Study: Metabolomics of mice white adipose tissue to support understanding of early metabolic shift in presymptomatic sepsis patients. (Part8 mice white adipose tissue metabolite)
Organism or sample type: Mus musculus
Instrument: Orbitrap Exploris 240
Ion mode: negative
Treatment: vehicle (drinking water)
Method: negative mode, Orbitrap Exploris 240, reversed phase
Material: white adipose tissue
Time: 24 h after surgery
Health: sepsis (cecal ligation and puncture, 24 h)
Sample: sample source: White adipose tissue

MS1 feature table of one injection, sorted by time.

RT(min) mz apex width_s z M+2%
7.01 676.317 1.6e5 3 - -
7.01 318.192 1.3e5 3 - -
7.01 805.421 1.3e5 3 - -
7.01 172.098 1.2e5 3 - -
7.01 685.488 1.0e5 4 - -
7.01 403.201 8.7e4 3 - -
7.01 103.040 8.0e4 3 - -
7.01 196.025 7.9e4 3 - -
7.01 520.278 7.3e4 3 - -
7.01 380.213 5.9e4 3 - -
7.01 556.257 5.8e4 3 - -
7.01 613.274 5.7e4 3 - -
7.02 500.309 2.2e5 3 - -
7.02 614.302 1.2e5 3 - -
7.02 536.289 1.1e5 3 1 -
7.02 429.272 1.1e5 3 - -
7.02 530.283 1.1e5 3 - -
7.02 546.315 9.5e4 3 - -
7.02 199.043 9.4e4 3 - -
7.02 660.350 8.8e4 3 - -
7.02 476.252 7.2e4 3 - -
7.02 111.082 7.1e4 3 - -
7.02 415.256 6.9e4 3 - -
7.02 512.228 6.8e4 3 - -
7.02 624.373 6.7e4 4 - -
7.02 457.267 6.5e4 3 - -
7.02 189.077 6.1e4 3 - -
7.02 163.040 5.9e4 3 - -
7.03 244.985 2.5e5 4 - -
7.03 180.989 1.5e5 4 - -
7.03 261.134 1.1e5 3 - -
7.03 779.353 9.8e4 2 - -
7.03 137.024 8.6e4 3 - -
7.03 515.234 6.9e4 3 - -
7.03 559.292 6.2e4 5 - -
7.03 401.241 6.1e4 3 - -
7.04 514.271 2.0e5 3 1 -
7.04 604.311 1.7e5 3 - -
7.04 488.205 1.3e5 3 - -
7.04 481.227 8.4e4 3 - -
7.04 559.242 8.3e4 3 - -
7.04 445.249 7.4e4 2 - -
7.05 631.347 1.8e5 3 1 -
7.05 667.324 1.6e5 3 1 48
7.05 745.340 1.6e5 3 - -
7.05 225.008 1.0e5 3 - -
7.05 694.342 1.0e5 3 - -
7.05 677.353 9.4e4 3 - -
7.05 157.087 9.0e4 3 - -
7.05 274.112 7.9e4 3 - -
7.05 412.187 7.8e4 3 - -
7.05 410.189 6.5e4 5 - -
7.05 241.054 6.2e4 3 - -
7.06 499.239 1.7e5 3 - -
7.06 448.242 9.5e4 3 - -
7.06 510.331 6.6e4 3 - -
7.06 201.113 6.5e4 4 - -
7.08 392.183 2.8e5 3 - -
7.08 431.251 2.0e5 3 - -
7.08 398.172 1.9e5 3 - -
7.08 385.246 1.9e5 3 - -
7.08 463.220 1.9e5 3 - -
7.08 421.223 1.8e5 3 1 25
7.08 364.188 1.6e5 3 1 -
7.08 490.218 1.4e5 3 1 -
7.08 372.178 1.2e5 3 - -
7.08 217.108 1.1e5 3 - -
7.08 182.989 8.4e4 7 - -
7.08 507.246 8.3e4 3 - -
7.08 531.207 7.8e4 3 - -
7.08 348.193 7.5e4 3 - -
7.08 412.201 6.9e4 3 - -
7.08 497.335 5.7e4 3 - -
7.09 939.589 1.2e5 3 1 -
7.09 405.215 9.3e4 3 - -
7.09 518.335 8.7e4 3 1 -
7.09 415.236 7.8e4 3 - -
7.09 483.239 7.4e4 5 1 29
7.09 285.080 6.2e4 3 - -
7.10 493.267 1.1e5 5 1 -
7.10 447.262 1.1e5 5 1 -
7.10 230.986 1.1e5 3 - -
7.10 406.199 9.0e4 3 - -
7.10 255.087 8.6e4 3 - -
7.10 441.308 8.5e4 3 - -
7.10 175.098 7.7e4 3 - -
7.10 561.255 7.7e4 5 1 -
7.10 368.162 7.3e4 2 - -
7.11 261.134 3.7e5 3 - -
7.11 227.093 3.6e5 3 1 -
7.11 378.204 1.8e5 3 1 -
7.11 443.251 6.9e4 3 - -
7.11 257.103 6.1e4 3 - -
7.12 664.326 2.8e5 3 1 -
7.12 627.355 2.5e5 3 1 -
7.12 578.320 8.8e4 3 - -
7.12 568.292 8.6e4 3 - -
7.12 578.282 6.7e4 3 1 -
7.13 532.315 9.4e4 3 - -
7.13 882.567 7.3e4 3 - -
